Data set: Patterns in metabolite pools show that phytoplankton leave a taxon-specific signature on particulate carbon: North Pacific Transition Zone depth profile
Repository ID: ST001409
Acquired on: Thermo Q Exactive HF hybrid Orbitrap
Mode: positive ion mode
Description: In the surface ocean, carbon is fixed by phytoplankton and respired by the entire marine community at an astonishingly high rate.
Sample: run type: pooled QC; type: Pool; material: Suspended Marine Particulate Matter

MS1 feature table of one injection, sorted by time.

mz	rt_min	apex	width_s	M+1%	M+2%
167.118	9.35	3.7e4	42	-	-
198.113	9.35	3.6e4	24	-	-
185.092	9.35	3.4e4	14	-	-
144.066	9.35	3.2e4	5	-	-
97.992	9.36	1.2e5	29	-	-
165.008	9.36	8.4e4	14	-	-
162.076	9.36	4.0e4	7	-	-
128.954	9.36	3.2e4	4	-	-
414.989	9.38	4.8e4	12	-	-
760.159	9.38	4.5e4	12	-	-
170.093	9.39	1.4e5	14	-	-
335.985	9.39	1.1e5	24	-	-
269.035	9.39	6.7e4	26	-	-
398.994	9.39	5.5e4	7	-	-
300.192	9.39	5.4e4	20	-	-
548.073	9.39	5.2e4	20	-	-
284.160	9.39	5.0e4	20	-	-
602.662	9.39	3.7e4	5	-	-
153.139	9.39	3.2e4	12	-	-
180.045	9.41	1.7e5	40	-	-
187.108	9.41	1.4e5	33	-	-
425.178	9.41	9.9e4	18	-	-
220.118	9.41	6.5e4	10	-	-
312.910	9.41	5.7e4	14	-	-
212.258	9.41	3.7e4	14	-	-
189.123	9.42	1.3e5	14	-	-
187.144	9.42	1.0e5	138	-	-
214.065	9.42	7.6e4	14	-	-
109.040	9.42	6.1e4	10	-	-
588.142	9.42	4.6e4	18	-	-
586.144	9.42	4.2e4	14	-	-
177.058	9.42	4.2e4	13	-	-
447.692	9.42	4.1e4	20	-	-
117.102	9.42	3.9e4	27	-	-
143.154	9.42	3.6e4	61	-	-
313.996	9.42	3.3e4	14	-	-
656.253	9.44	1.3e5	17	29	-
547.074	9.44	1.2e5	23	-	-
186.160	9.44	7.6e4	91	-	-
496.119	9.44	5.4e4	22	-	-
445.667	9.44	5.1e4	17	-	-
191.103	9.44	4.5e4	21	-	-
176.082	9.44	4.0e4	19	-	-
405.200	9.44	3.9e4	16	-	-
550.709	9.44	3.7e4	10	-	-
130.134	9.44	3.7e4	11	-	-
243.134	9.44	3.3e4	26	-	-
169.072	9.44	3.3e4	39	-	-
164.067	9.44	3.2e4	5	-	-
315.158	9.46	1.3e5	21	-	-
259.129	9.46	7.0e4	16	-	-
92.071	9.46	5.6e4	24	-	-
93.045	9.46	5.0e4	16	-	-
182.129	9.46	4.5e4	12	-	-
304.158	9.46	4.5e4	18	-	-
758.159	9.46	4.4e4	10	-	-
427.104	9.46	4.0e4	4	-	-
134.118	9.46	3.8e4	12	-	-
96.058	9.46	3.7e4	23	-	-
650.979	9.46	3.6e4	14	-	-
339.621	9.47	1.5e5	15	28	-
292.036	9.47	1.3e5	18	-	-
80.948	9.47	7.6e4	32	-	-
294.033	9.47	6.8e4	16	-	-
121.040	9.47	6.4e4	14	-	-
503.123	9.47	6.1e4	14	-	-
186.149	9.47	4.0e4	17	-	-
107.073	9.47	3.6e4	8	-	-
448.193	9.47	3.4e4	7	-	-
366.051	9.49	2.2e5	6	-	-
317.171	9.49	6.8e4	18	-	-
411.109	9.49	4.5e4	4	-	-
107.050	9.49	4.4e4	71	-	-
179.118	9.49	4.1e4	11	-	-
117.068	9.49	3.4e4	7	-	-
76.103	9.50	5.4e4	7	-	-
391.574	9.50	4.6e4	13	-	-
99.045	9.50	3.6e4	24	-	-
95.086	9.50	3.6e4	40	-	-
380.173	9.50	3.4e4	9	-	-
393.169	9.50	3.2e4	7	-	-
121.102	9.52	2.2e5	8	-	-
77.110	9.52	2.0e5	9	-	-
250.051	9.52	1.9e5	23	-	-
176.092	9.52	1.4e5	19	-	-
132.495	9.52	9.7e4	12	-	-
131.711	9.52	9.5e4	12	-	-
275.143	9.52	7.4e4	18	-	-
270.148	9.52	6.6e4	22	-	-
497.118	9.52	6.1e4	14	-	-
128.071	9.52	6.0e4	73	-	-
121.065	9.52	5.6e4	20	-	-
333.196	9.52	5.6e4	7	-	-
108.081	9.52	5.5e4	130	-	-
172.097	9.52	5.4e4	42	-	-
132.182	9.52	5.4e4	11	-	-
132.214	9.52	4.4e4	6	-	-
256.166	9.52	4.0e4	23	-	-
180.159	9.52	3.6e4	13	-	-
226.108	9.52	3.6e4	23	-	-
177.077	9.52	3.4e4	31	-	-
212.324	9.52	3.2e4	23	-	-
105.045	9.52	3.1e4	6	-	-
161.100	9.53	5.7e4	18	-	-
323.175	9.53	5.5e4	19	-	-
91.030	9.53	5.5e4	98	-	-
336.613	9.53	5.4e4	23	-	-
192.138	9.53	4.9e4	80	-	-
385.197	9.53	4.3e4	15	-	-
204.087	9.53	4.3e4	18	-	-
100.051	9.53	4.0e4	24	-	-
285.145	9.53	3.3e4	6	-	-
227.114	9.53	3.2e4	9	-	-
82.066	9.54	4.2e4	17	-	-
164.093	9.54	4.2e4	17	-	-
166.053	9.54	3.9e4	31	-	-
135.110	9.54	3.2e4	8	-	-
201.087	9.54	3.2e4	21	-	-
191.128	9.56	4.3e4	10	-	-
163.087	9.56	3.9e4	14	-	-
349.995	9.56	3.0e4	13	-	-
195.121	9.57	8.4e4	82	-	-
245.186	9.57	7.8e4	18	-	-
315.043	9.57	5.6e4	14	-	-
242.223	9.57	5.2e4	9	-	-
260.197	9.57	5.1e4	18	-	-
131.990	9.57	5.0e4	17	-	-
251.985	9.57	4.4e4	8	-	-
757.017	9.57	4.3e4	17	-	-
211.868	9.57	4.0e4	23	-	-
145.097	9.57	3.4e4	9	-	-
118.062	9.57	3.0e4	15	-	-
119.069	9.57	3.0e4	5	-	-
176.128	9.59	2.0e5	13	-	-
408.175	9.59	1.9e5	23	41	-
223.977	9.59	9.8e4	58	-	-
251.991	9.59	8.4e4	109	-	-
205.109	9.59	5.5e4	80	-	-
149.060	9.59	4.8e4	64	-	-
159.113	9.59	4.8e4	7	-	-
167.118	9.59	4.4e4	15	-	-
85.051	9.59	4.2e4	50	-	-
124.043	9.59	4.0e4	12	-	-
759.014	9.59	3.7e4	12	-	-
232.138	9.59	3.7e4	7	-	-
89.035	9.61	6.1e4	34	-	-
230.150	9.61	4.6e4	82	-	-
177.055	9.61	3.9e4	11	-	-
176.082	9.61	3.7e4	9	-	-
138.091	9.61	3.6e4	13	-	-
158.081	9.61	3.5e4	8	-	-
214.127	9.62	5.9e4	57	-	-
720.020	9.62	4.0e4	8	-	-
211.300	9.64	8.5e4	16	-	-
113.000	9.64	6.7e4	10	-	-
187.037	9.64	5.8e4	7	-	-
212.895	9.65	8.7e4	37	-	-
159.076	9.65	6.1e4	20	-	-
162.066	9.65	4.8e4	20	-	-
249.185	9.65	4.6e4	13	-	-
170.048	9.65	4.2e4	10	-	-
192.124	9.65	3.1e4	8	-	-
98.097	9.67	4.8e4	12	-	-
224.128	9.68	2.0e5	87	-	-
140.082	9.68	1.3e5	31	-	-
122.097	9.68	3.2e4	6	-	-
256.263	9.68	3.1e4	17	-	-
105.045	9.70	4.1e4	5	-	-
153.066	9.70	3.2e4	9	-	-
144.066	9.71	6.0e4	8	-	-
109.102	9.71	4.6e4	14	-	-
288.203	9.71	3.6e4	7	-	-
73.065	9.74	7.1e4	25	-	-
179.126	9.75	6.8e4	18	-	-
227.534	9.77	7.9e4	14	-	-
147.044	9.77	5.3e4	13	-	-
256.082	9.77	5.0e4	13	-	-
229.155	9.77	4.7e4	22	-	-
64.016	9.79	2.1e5	16	-	-
189.123	9.79	1.4e5	12	-	-
61.011	9.79	1.2e5	6	-	-
181.108	9.79	5.4e4	43	-	-
181.069	9.79	5.4e4	5	-	-
62.019	9.80	1.5e5	6	-	-
73.029	9.80	1.3e5	8	-	-
131.711	9.80	9.7e4	7	-	-
120.066	9.80	9.2e4	10	-	-
875.072	9.80	7.1e4	10	-	-
65.023	9.80	4.0e4	9	-	-
165.055	9.81	2.2e5	16	-	-
151.042	9.81	1.8e5	25	-	-
124.040	9.81	7.2e4	37	-	-
215.103	9.81	6.9e4	53	-	-
391.284	9.81	6.8e4	29	-	-
153.077	9.81	6.7e4	11	-	-
278.211	9.81	5.8e4	11	-	-
117.102	9.81	3.9e4	8	-	-
60.056	9.81	3.5e4	39	-	-
165.102	9.83	6.2e4	13	-	-
231.124	9.83	4.2e4	13	-	-
119.050	9.84	8.8e4	17	-	-
127.016	9.84	4.9e4	7	-	-
132.138	9.86	6.9e4	144	-	-
167.093	9.86	6.6e4	12	-	-
152.047	9.86	6.4e4	12	-	-
130.097	9.86	3.6e4	9	-	-
91.055	9.88	1.3e5	40	-	-
128.071	9.88	4.1e4	5	-	-
152.057	9.88	3.9e4	6	-	-
191.128	9.88	3.4e4	10	-	-
283.283	9.88	3.3e4	11	-	-
123.044	9.89	1.4e5	19	-	-
225.090	9.89	1.2e5	16	-	-
249.185	9.89	5.5e4	14	-	-
296.606	9.89	5.4e4	10	-	-
95.050	9.89	5.4e4	44	-	-
401.248	9.89	4.5e4	8	-	-
141.103	9.89	4.2e4	9	-	-
124.076	9.89	4.1e4	13	-	-
128.119	9.89	3.6e4	6	-	-
238.111	9.91	5.7e4	8	-	-
179.126	9.91	5.2e4	10	-	-
84.045	9.91	4.9e4	60	-	-
119.083	9.91	4.1e4	6	-	-
134.117	9.91	3.6e4	6	-	-
722.017	9.91	3.5e4	7	-	-
92.071	9.91	3.0e4	6	-	-
261.145	9.92	5.6e4	8	-	-
127.050	9.92	5.0e4	27	-	-
230.150	9.92	4.7e4	6	-	-
144.085	9.92	4.5e4	6	-	-
115.095	9.92	4.3e4	9	-	-
521.217	9.92	3.0e4	6	-	-
184.108	9.94	1.3e5	10	-	-
260.197	9.94	4.0e4	7	-	-
105.045	9.94	3.9e4	9	-	-
170.117	9.94	3.9e4	9	-	-
196.037	9.95	8.5e4	9	-	-
138.973	9.95	6.4e4	7	-	-
199.181	9.95	4.5e4	5	-	-
178.097	9.95	3.9e4	6	-	-
757.094	9.95	3.1e4	6	-	-
140.011	9.97	2.0e5	9	-	-
172.037	9.97	1.6e5	9	-	-
168.077	9.97	6.3e4	8	-	-
154.097	9.97	5.5e4	9	-	-
147.113	9.97	5.1e4	4	-	-
592.204	9.97	5.0e4	5	-	-
109.102	9.97	4.8e4	9	-	-
137.071	9.97	3.2e4	6	-	-
447.692	9.98	6.8e4	15	-	-
289.140	9.98	5.6e4	13	-	-
91.030	9.98	4.1e4	58	-	-
182.129	9.98	3.8e4	8	-	-
86.072	10.00	5.4e4	93	-	-
106.087	10.01	1.7e5	29	-	-
271.129	10.01	1.3e5	16	-	-
176.128	10.01	6.2e4	13	-	-
259.084	10.03	1.9e5	9	-	-
157.170	10.03	1.7e5	34	-	-
149.082	10.03	7.9e4	25	-	-
114.055	10.04	1.8e5	8	-	-
165.058	10.04	8.5e4	8	-	-
134.966	10.04	6.7e4	10	-	-
134.931	10.06	1.7e5	8	-	-
88.022	10.06	7.6e4	7	-	-
62.019	10.07	1.8e5	12	-	-
61.011	10.07	1.7e5	10	-	-
73.029	10.07	1.6e5	8	-	-
223.063	10.07	1.1e5	9	-	-
718.022	10.07	8.8e4	60	-	-
227.535	10.07	8.6e4	16	-	-
120.024	10.09	1.4e5	12	-	-
134.081	10.09	1.2e5	9	-	-
144.066	10.09	1.1e5	15	-	-
720.020	10.09	9.3e4	49	-	-
82.053	10.09	6.0e4	10	-	-
141.067	10.11	7.0e4	16	-	-
228.123	10.11	5.8e4	15	-	-
189.114	10.11	4.9e4	14	-	-
84.058	10.12	6.4e4	5	-	-
356.280	10.12	6.3e4	48	-	-
88.040	10.12	5.3e4	15	-	-
130.063	10.14	2.1e5	10	-	-
87.045	10.14	9.5e4	7	-	-
179.126	10.14	4.5e4	10	-	-
401.247	10.14	3.1e4	16	-	-
126.078	10.15	6.6e4	11	-	-
90.061	10.15	5.7e4	14	-	-
313.176	10.15	5.0e4	19	-	-
161.092	10.17	1.6e5	12	-	-
359.181	10.17	9.4e4	11	-	-
257.150	10.17	5.0e4	10	-	-
757.017	10.17	3.4e4	9	-	-
174.113	10.18	1.6e5	40	-	-
242.223	10.18	1.2e5	21	-	-
193.109	10.18	4.6e4	19	-	-
168.113	10.18	4.4e4	41	-	-
124.076	10.18	4.2e4	21	-	-
182.094	10.20	8.0e4	8	-	-
84.058	10.20	6.5e4	36	-	-
185.128	10.20	5.8e4	8	-	-
139.050	10.20	3.7e4	16	-	-
105.045	10.20	3.4e4	13	-	-
107.061	10.20	3.1e4	11	-	-
759.090	10.21	3.8e4	34	-	-
147.100	10.23	1.7e5	29	-	-
266.223	10.23	6.0e4	23	-	-
150.103	10.24	6.1e4	16	-	-
755.096	10.24	4.5e4	18	-	-
153.102	10.24	3.6e4	30	-	-
149.109	10.26	2.0e5	28	-	-
139.087	10.26	6.2e4	30	-	-
96.056	10.26	5.1e4	26	-	-
89.110	10.26	3.5e4	11	-	-
180.044	10.26	3.5e4	21	-	-
180.102	10.26	3.1e4	25	-	-
192.138	10.26	3.0e4	7	-	-
217.107	10.27	4.1e4	40	-	-
196.144	10.27	3.7e4	10	-	-
134.118	10.27	3.5e4	19	-	-
280.264	10.27	3.3e4	7	-	-
166.136	10.29	4.4e4	22	-	-
273.148	10.29	3.7e4	11	-	-
105.091	10.31	7.1e4	57	-	-
117.066	10.31	7.1e4	24	-	-
163.098	10.31	6.3e4	32	-	-
163.075	10.31	4.1e4	18	-	-
122.097	10.31	3.8e4	36	-	-
279.159	10.31	3.6e4	20	-	-
136.087	10.32	6.8e4	21	-	-
423.183	10.32	4.8e4	13	-	-
122.060	10.32	3.4e4	26	-	-
211.867	10.32	3.3e4	10	-	-
792.571	10.34	4.0e4	9	-	-
229.122	10.34	4.0e4	10	-	-
112.076	10.34	3.9e4	39	-	-
212.323	10.34	3.6e4	27	-	-
120.091	10.34	3.3e4	22	-	-
165.102	10.35	5.4e4	29	-	-
234.077	10.35	5.0e4	16	-	-
228.207	10.35	3.4e4	12	-	-
170.048	10.37	2.1e5	10	-	-
149.071	10.37	1.4e5	7	-	-
211.300	10.37	6.9e4	13	-	-
212.895	10.37	6.2e4	9	-	-
270.148	10.37	4.2e4	19	-	-
223.192	10.37	4.1e4	15	-	-
184.097	10.37	3.5e4	11	-	-
738.571	10.37	3.1e4	8	-	-
109.102	10.37	3.1e4	15	-	-
143.154	10.38	9.8e4	20	-	-
180.159	10.38	4.3e4	42	-	-
175.108	10.38	4.3e4	16	-	-
189.123	10.40	1.0e5	9	-	-
447.692	10.40	7.0e4	19	-	-
716.026	10.40	6.8e4	51	-	-
242.079	10.40	6.4e4	9	-	-
188.128	10.40	5.5e4	10	-	-
208.133	10.40	3.4e4	17	-	-
142.098	10.40	3.1e4	12	-	-
216.095	10.40	3.1e4	9	-	-
273.137	10.41	4.5e4	7	-	-
98.060	10.41	3.7e4	31	-	-
582.556	10.41	3.6e4	9	-	-
123.055	10.41	3.5e4	18	-	-
87.045	10.43	1.5e5	7	-	-
255.108	10.43	1.4e5	8	-	-
152.071	10.43	4.0e4	9	-	-
126.077	10.43	3.8e4	6	-	-
128.071	10.43	3.6e4	12	-	-
659.059	10.43	3.2e4	5	-	-
261.134	10.43	3.0e4	7	-	-
130.123	10.45	1.1e5	20	-	-
97.029	10.45	4.5e4	8	-	-
101.060	10.46	6.9e4	11	-	-
880.065	10.46	5.0e4	11	-	-
266.160	10.46	4.8e4	8	-	-
180.113	10.46	4.2e4	11	-	-
137.071	10.46	3.8e4	22	-	-
93.055	10.46	3.4e4	8	-	-
63.027	10.46	3.1e4	7	-	-
221.129	10.46	3.0e4	8	-	-
170.058	10.48	1.4e5	11	-	-
361.161	10.48	6.4e4	11	-	-
147.113	10.48	3.5e4	25	-	-
100.040	10.49	4.7e4	9	-	-
158.118	10.51	1.9e5	9	-	-
116.071	10.52	1.2e5	14	-	-
164.082	10.52	3.7e4	34	-	-
146.058	10.52	3.3e4	7	-	-
742.563	10.54	5.1e4	6	-	-
313.176	10.54	3.6e4	9	-	-
536.165	10.54	3.1e4	11	-	-
201.124	10.55	4.4e4	10	-	-
148.097	10.57	1.5e5	10	-	-
167.154	10.57	5.5e4	40	-	-
249.185	10.57	5.3e4	37	-	-
178.041	10.57	4.4e4	31	-	-
448.194	10.57	4.2e4	5	-	-
